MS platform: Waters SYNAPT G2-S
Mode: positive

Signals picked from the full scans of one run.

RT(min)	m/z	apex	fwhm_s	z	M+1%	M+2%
11.28	772.612	3.7e2	27	-	-	-
11.28	103.076	2.6e2	34	-	-	-
11.28	166.110	2.1e2	54	-	-	-
11.28	152.107	1.9e2	109	-	-	-
11.28	164.107	1.9e2	62	-	-	-
11.28	177.140	1.6e2	27	-	-	-
11.28	100.076	1.5e2	27	-	-	-
11.36	174.128	5.7e2	42	-	-	-
11.36	130.066	4.7e2	39	-	-	-
11.36	771.610	4.3e2	62	-	-	-
11.36	226.951	3.3e2	93	-	-	-
11.36	164.120	2.7e2	15	-	-	-
11.36	258.139	2.3e2	58	-	-	-
11.36	203.130	2.0e2	59	-	-	-
11.36	280.095	2.0e2	39	-	-	-
11.36	758.221	1.9e2	34	-	-	-
11.42	250.181	2.9e2	32	-	-	-
11.42	221.075	2.7e2	35	-	-	-
11.42	327.250	2.4e2	35	-	-	-
11.42	717.559	1.6e2	50	-	-	-
11.42	164.083	1.5e2	54	-	-	-
11.47	138.103	8.0e2	101	-	-	-
11.47	216.125	3.6e2	27	-	-	-
11.47	287.146	3.2e2	69	-	-	-
11.47	295.189	3.1e2	59	-	-	-
11.47	194.129	2.6e2	46	-	-	-
11.47	181.107	1.4e2	38	-	-	-
11.47	367.145	1.3e2	26	-	-	-
11.47	231.135	1.0e2	42	-	-	-
11.54	226.160	3.3e2	24	-	-	-
11.54	120.081	2.1e2	46	-	-	-
11.54	773.619	1.7e2	35	-	-	-
11.60	637.964	1.4e3	15	2	74	-
11.60	661.463	5.3e2	19	1	69	-
11.60	172.113	2.4e2	89	-	-	-
11.60	130.160	2.1e2	163	-	-	-
11.60	192.113	2.0e2	90	-	-	-
11.60	178.160	2.0e2	34	-	-	-
11.60	361.245	1.8e2	77	-	-	-
11.60	303.141	1.2e2	61	-	-	-
11.60	797.624	1.1e2	22	-	-	-
11.67	687.480	3.8e2	27	-	-	-
11.67	745.593	3.4e2	40	-	-	-
11.67	393.292	3.4e2	23	-	-	-
11.67	299.146	2.5e2	32	-	-	-
11.67	127.086	2.4e2	30	-	-	-
11.67	825.769	2.2e2	50	-	-	-
11.73	125.071	4.5e2	66	-	-	-
11.73	139.087	2.9e2	93	-	-	-
11.73	180.114	2.7e2	82	-	-	-
11.73	109.078	2.7e2	43	-	-	-
11.73	293.206	2.1e2	58	-	-	-
11.73	429.318	2.0e2	109	-	-	-
11.73	172.088	1.7e2	30	-	-	-
11.73	311.144	1.3e2	19	-	-	-
11.73	183.113	1.2e2	19	-	-	-
11.79	357.146	1.4e3	23	-	-	-
11.79	126.078	3.4e2	74	-	-	-
11.79	182.190	2.7e2	27	-	-	-
11.79	190.136	2.2e2	31	-	-	-
11.79	166.134	2.0e2	94	-	-	-
11.79	220.115	1.6e2	24	-	-	-
11.86	261.146	4.0e2	35	-	-	-
11.86	201.110	3.5e2	51	-	-	-
11.86	414.271	3.5e2	39	-	-	-
11.86	150.128	3.2e2	179	-	-	-
11.86	175.084	2.8e2	16	-	-	-
11.86	179.118	2.4e2	39	-	-	-
11.86	425.137	1.8e2	39	-	-	-
11.86	167.093	1.4e2	35	-	-	-
11.86	731.574	1.3e2	27	-	-	-
11.86	167.118	1.3e2	27	-	-	-
11.86	267.121	1.2e2	31	-	-	-
11.86	121.090	1.2e2	27	-	-	-
11.86	367.207	1.1e2	32	-	-	-
11.86	280.196	1.0e2	38	-	-	-
11.92	331.210	7.6e2	70	-	-	-
11.92	332.332	4.2e2	109	-	-	-
11.92	152.082	2.2e2	51	-	-	-
11.92	200.237	1.8e2	101	-	-	-
11.92	399.252	1.7e2	66	-	-	-
11.92	152.069	1.6e2	24	-	-	-
11.92	311.219	1.4e2	31	-	-	-
11.92	154.098	1.2e2	19	-	-	-
11.92	191.130	1.2e2	27	-	-	-
11.92	701.501	1.1e2	31	-	-	-
12.00	669.462	1.5e3	16	2	68	-
12.00	667.486	9.5e2	16	-	-	-
12.00	230.144	5.8e2	58	-	-	-
12.00	469.327	4.3e2	35	-	-	-
12.00	551.497	2.0e2	54	-	-	-
12.00	263.163	1.9e2	55	-	-	-
12.00	188.130	1.8e2	19	-	-	-
12.00	192.141	1.5e2	27	-	-	-
12.00	123.101	1.3e2	43	-	-	-
12.05	317.120	4.3e2	51	-	-	-
12.05	216.127	3.6e2	31	-	-	-
12.05	259.150	2.6e2	36	-	-	-
12.05	358.147	2.5e2	34	-	-	-
12.05	329.230	2.4e2	74	-	-	-
12.05	845.691	2.0e2	36	1	61	-
12.05	272.153	1.9e2	60	-	-	-
12.05	326.375	1.8e2	60	-	-	-
12.05	167.080	1.7e2	101	-	-	-
12.13	579.528	3.4e2	58	-	-	-
12.13	225.111	2.1e2	101	-	-	-
12.13	250.176	1.9e2	63	-	-	-
12.13	241.106	1.8e2	39	-	-	-
12.13	263.199	1.8e2	36	-	-	-
12.13	220.207	1.6e2	31	-	-	-
12.13	232.145	1.1e2	27	-	-	-
12.19	354.285	5.2e2	97	-	-	-
12.19	232.170	3.2e2	82	-	-	-
12.19	178.134	2.4e2	93	-	-	-
12.19	122.073	2.4e2	71	-	-	-
12.19	355.149	2.3e2	16	-	-	-
12.19	335.117	2.1e2	35	-	-	-
12.19	263.159	1.8e2	24	-	-	-
12.19	255.158	1.7e2	62	-	-	-
12.19	299.143	1.7e2	27	-	-	-
12.19	405.172	1.6e2	105	-	-	-
12.19	126.091	1.5e2	44	-	-	-
12.19	327.251	1.4e2	23	-	-	-
12.19	209.138	1.3e2	27	-	-	-
12.24	613.179	4.5e2	11	-	-	-
12.24	629.547	2.1e2	24	-	-	-
12.24	162.127	1.8e2	24	-	-	-
12.24	166.120	1.6e2	66	-	-	-
12.24	148.112	1.6e2	27	-	-	-
12.24	262.179	1.5e2	63	-	-	-
12.24	441.289	1.4e2	39	-	-	-
12.24	575.503	1.3e2	55	-	-	-
12.32	164.144	2.8e2	79	-	-	-
12.32	164.118	2.8e2	82	-	-	-
12.32	180.102	2.5e2	90	-	-	-
12.32	277.143	1.4e2	36	-	-	-
12.32	159.093	1.1e2	44	-	-	-
12.32	493.349	1.1e2	27	-	-	-
12.38	698.985	6.4e2	16	-	-	-
12.38	289.127	3.1e2	58	-	-	-
12.38	265.142	2.7e2	32	-	-	-
12.38	280.194	2.1e2	27	-	-	-
12.38	155.155	2.0e2	192	-	-	-
12.38	181.096	1.9e2	39	-	-	-
12.38	258.136	1.7e2	31	-	-	-
12.38	179.129	1.4e2	36	-	-	-
12.38	256.263	1.3e2	24	-	-	-
12.38	284.331	1.2e2	36	-	-	-
12.46	174.128	7.3e2	97	-	-	-
12.46	696.010	3.8e2	16	-	-	-
12.46	121.040	3.4e2	86	-	-	-
12.46	207.111	3.0e2	74	-	-	-
12.46	295.150	1.9e2	21	-	-	-
12.46	123.101	1.6e2	27	-	-	-
12.51	166.085	3.3e2	48	-	-	-
12.51	550.628	3.0e2	102	-	-	-
12.51	150.091	2.4e2	160	-	-	-
12.51	124.076	2.3e2	113	-	-	-
12.51	717.564	2.3e2	58	-	-	-
12.51	191.105	1.8e2	113	-	-	-
12.51	107.967	1.8e2	31	-	-	-
12.51	176.146	1.7e2	24	-	-	-
12.51	167.093	1.5e2	44	-	-	-
12.51	313.200	1.2e2	47	-	-	-
12.59	824.766	6.7e2	39	-	-	-
12.59	167.118	2.9e2	32	-	-	-
12.59	149.072	2.3e2	79	-	-	-
12.59	228.232	2.0e2	27	-	-	-
12.59	389.251	1.6e2	24	-	-	-
12.59	321.168	1.5e2	27	-	-	-
12.65	684.202	2.0e3	19	1	64	51
12.65	188.117	1.9e2	79	-	-	-
12.65	199.095	1.6e2	36	-	-	-
12.65	271.165	1.4e2	32	-	-	-
12.65	132.081	1.1e2	24	-	-	-
12.70	685.199	1.5e3	19	1	69	-
12.70	137.108	5.4e2	171	-	-	-
12.70	304.300	3.2e2	36	-	-	-
12.70	218.111	3.1e2	32	-	-	-
12.70	375.215	2.5e2	44	-	-	-
12.70	705.128	2.2e2	15	-	-	-
12.70	280.096	1.7e2	32	-	-	-
12.70	329.211	1.3e2	27	-	-	-
12.78	467.204	1.2e3	16	-	-	-
12.78	373.220	3.2e2	66	-	-	-
12.78	259.151	3.1e2	36	-	-	-
12.78	133.077	2.6e2	66	-	-	-
12.78	207.124	2.6e2	101	-	-	-
12.78	251.124	2.6e2	63	-	-	-
12.78	727.508	2.5e2	40	2	91	-
12.78	321.206	2.3e2	39	-	-	-
12.78	689.532	2.3e2	55	-	-	-
12.78	333.154	2.2e2	27	-	-	-
12.78	269.136	1.8e2	47	-	-	-
12.84	125.091	6.0e2	55	-	-	-
12.84	825.772	3.4e2	48	-	-	-
12.84	277.104	2.8e2	50	-	-	-
12.84	137.072	2.0e2	50	-	-	-
12.84	134.072	2.0e2	109	-	-	-
12.84	206.191	1.8e2	62	-	-	-
12.91	664.457	7.7e2	23	-	-	-
12.91	108.081	5.4e2	24	-	-	-
12.91	745.596	4.9e2	42	-	-	-
12.91	293.210	3.3e2	47	-	-	-
12.91	335.218	2.1e2	50	-	-	-
12.91	192.138	2.0e2	19	-	-	-
12.91	178.159	1.9e2	63	-	-	-
12.97	771.608	5.9e2	31	-	-	-
12.97	167.080	2.4e2	16	-	-	-
12.97	165.140	2.1e2	71	-	-	-
12.97	135.092	1.9e2	55	-	-	-
12.97	175.085	1.9e2	31	-	-	-
12.97	269.211	1.6e2	31	-	-	-
12.97	214.255	1.5e2	28	-	-	-
12.97	299.181	1.5e2	23	-	-	-
13.05	150.103	4.4e2	99	-	-	-
13.05	165.103	2.7e2	94	-	-	-
13.05	139.124	2.5e2	86	-	-	-
13.05	399.178	2.3e2	32	-	-	-
13.05	194.129	2.1e2	47	-	-	-
13.05	138.055	1.7e2	58	-	-	-
13.05	677.480	1.1e2	24	-	-	-
13.10	165.114	7.5e2	78	-	-	-
13.10	285.129	3.5e2	16	-	-	-
13.10	151.087	2.8e2	50	-	-	-
13.16	301.162	6.6e2	36	-	-	-
13.16	261.146	4.8e2	42	-	-	-
13.16	216.129	4.1e2	109	-	-	-
13.16	102.128	3.3e2	19	-	-	-
13.16	249.145	3.1e2	32	-	-	-
13.16	343.172	2.9e2	66	-	-	-
13.16	285.207	2.5e2	36	-	-	-
13.16	221.114	2.1e2	66	-	-	-
13.16	207.099	1.9e2	20	-	-	-
13.16	552.504	1.4e2	19	-	-	-
13.24	122.097	2.4e3	99	-	-	-
13.24	371.162	2.2e3	31	1	32	-
13.24	243.120	9.6e2	11	-	-	-
13.24	271.188	9.6e2	20	-	-	-
13.24	578.516	8.0e2	20	-	-	-
13.24	317.135	5.1e2	11	-	-	-
13.24	359.203	4.1e2	15	-	-	-
13.24	274.171	3.1e2	15	-	-	-
13.24	277.177	2.7e2	20	-	-	-
13.24	313.163	2.6e2	20	-	-	-
13.24	703.545	2.4e2	75	-	-	-
13.30	230.141	2.7e3	20	1	23	-
13.30	194.118	1.7e3	16	-	-	-
13.30	213.112	9.6e2	47	-	-	-
13.30	271.167	9.4e2	16	-	-	-
13.30	148.087	9.1e2	95	-	-	-
13.30	107.967	6.7e2	28	-	-	-
13.30	189.114	6.4e2	16	-	-	-
13.30	146.981	5.8e2	44	-	-	-
13.38	103.956	2.0e3	36	-	-	-
13.38	247.166	1.5e3	16	-	-	-
13.38	144.982	1.2e3	31	-	-	-
13.38	290.074	4.4e2	36	-	-	-
13.43	134.955	1.5e3	12	-	-	-
13.43	121.958	1.2e3	20	-	-	-
13.43	149.953	1.1e3	15	-	-	-
13.43	133.064	1.1e3	16	-	-	-
13.43	105.955	8.6e2	23	-	-	-
13.43	197.916	6.2e2	20	-	-	-
13.51	108.962	1.8e3	20	-	-	-
13.51	122.965	1.3e3	20	-	-	-
13.51	184.886	4.8e2	24	-	-	-
13.51	220.112	3.6e2	56	-	-	-
13.57	137.964	7.1e2	28	-	-	-
13.57	130.009	6.4e2	15	-	-	-
13.57	160.965	5.3e2	33	-	-	-
13.57	127.979	3.7e2	39	-	-	-
13.63	141.959	2.3e3	52	-	-	-
13.63	230.890	1.6e3	36	-	-	-
13.63	116.976	1.0e3	63	-	-	-
13.63	239.957	7.4e2	39	-	-	-
13.63	115.980	5.1e2	28	-	-	-
13.63	280.984	4.1e2	20	-	-	-
13.63	139.964	3.3e2	59	-	-	-
13.63	154.991	3.2e2	20	-	-	-
13.63	186.901	3.1e2	44	-	-	-
13.63	220.883	2.2e2	39	-	-	-
13.71	111.969	1.1e3	33	-	-	-
13.71	162.938	5.1e2	28	-	-	-
13.76	207.986	4.5e2	59	-	-	-
13.76	375.851	4.5e2	59	-	-	-
13.76	217.860	3.4e2	49	-	-	-
13.76	213.889	3.3e2	51	-	-	-
13.76	347.818	2.9e2	28	-	-	-
13.76	335.862	2.8e2	63	-	-	-
13.76	112.980	2.7e2	39	-	-	-
13.76	181.071	2.2e2	55	-	-	-
13.84	101.940	7.1e2	55	-	-	-
13.84	176.935	5.8e2	21	-	-	-
13.84	295.836	4.6e2	44	-	-	-
13.84	136.462	3.1e2	20	-	-	-
13.84	171.944	3.0e2	23	-	-	-
13.84	178.911	2.1e2	36	-	-	-
13.84	371.871	1.3e2	28	-	-	-
13.90	131.951	1.0e3	60	-	-	-
13.90	262.858	8.4e2	39	-	-	-
13.90	197.908	8.1e2	39	-	-	-
13.90	367.828	8.1e2	36	-	-	-
13.90	135.993	6.8e2	39	-	-	-
13.90	275.888	6.5e2	44	-	-	-
13.90	183.915	4.7e2	20	-	-	-
13.90	193.930	4.6e2	72	-	-	-
13.90	276.885	4.6e2	36	-	-	-
13.90	263.868	4.0e2	31	-	-	-
13.90	258.886	3.4e2	51	-	-	-
13.90	155.959	2.5e2	24	-	-	-
13.90	296.906	2.3e2	16	-	-	-
13.90	234.943	2.3e2	23	-	-	-
13.90	172.408	2.2e2	23	-	-	-
13.90	207.879	2.0e2	16	-	-	-
13.90	412.762	2.0e2	32	-	-	-
13.98	357.841	1.0e3	63	-	-	-
13.98	124.956	6.4e2	44	-	-	-
13.98	234.863	5.4e2	44	-	-	-
13.98	218.867	4.2e2	24	-	-	-
13.98	263.873	3.2e2	36	-	-	-
13.98	201.927	3.2e2	23	-	-	-
13.98	252.908	2.9e2	39	-	-	-
13.98	187.406	2.5e2	28	-	-	-
13.98	216.933	2.2e2	32	-	-	-
13.98	464.741	2.1e2	36	-	-	-
13.98	124.976	2.0e2	20	-	-	-
13.98	116.929	1.7e2	20	-	-	-
13.98	402.809	1.7e2	28	-	-	-
14.03	247.890	8.8e2	34	-	-	-
14.03	411.757	4.3e2	36	-	-	-
14.03	185.929	4.2e2	52	-	-	-
14.03	389.818	3.6e2	23	-	-	-
14.03	217.894	3.2e2	47	-	-	-
14.03	325.857	3.1e2	44	-	-	-
14.03	183.932	2.4e2	44	-	-	-
14.03	177.968	2.3e2	47	-	-	-
14.09	311.836	3.9e2	71	-	-	-
14.09	170.990	2.6e2	36	-	-	-
14.09	379.822	2.4e2	24	-	-	-
14.09	119.090	2.4e2	32	-	-	-
14.17	251.905	1.1e3	60	-	-	-
14.17	385.834	4.5e2	28	-	-	-
14.17	228.884	2.8e2	40	-	-	-
14.17	157.964	2.3e2	44	-	-	-
14.17	156.973	2.3e2	34	-	-	-
14.17	129.983	2.1e2	28	-	-	-
14.17	404.844	1.5e2	39	-	-	-
14.23	211.934	2.5e2	20	-	-	-
14.23	220.903	1.8e2	36	-	-	-
14.30	160.964	3.2e2	24	-	-	-
14.30	198.933	2.8e2	28	-	-	-
14.30	169.914	2.8e2	24	-	-	-
14.30	368.834	2.6e2	31	-	-	-
14.30	401.807	1.6e2	39	-	-	-
14.30	235.871	1.5e2	21	-	-	-
14.36	322.889	3.6e2	47	-	-	-
14.36	194.939	2.9e2	39	-	-	-
14.36	447.809	2.6e2	47	-	-	-
14.36	308.862	2.4e2	36	-	-	-
14.44	257.969	3.1e2	28	-	-	-
14.44	179.938	3.0e2	32	-	-	-
14.44	197.900	2.4e2	39	-	-	-
14.44	312.844	1.9e2	20	-	-	-
14.49	238.937	2.6e2	32	-	-	-
14.49	394.854	2.2e2	51	-	-	-
14.63	140.961	3.3e2	23	-	-	-
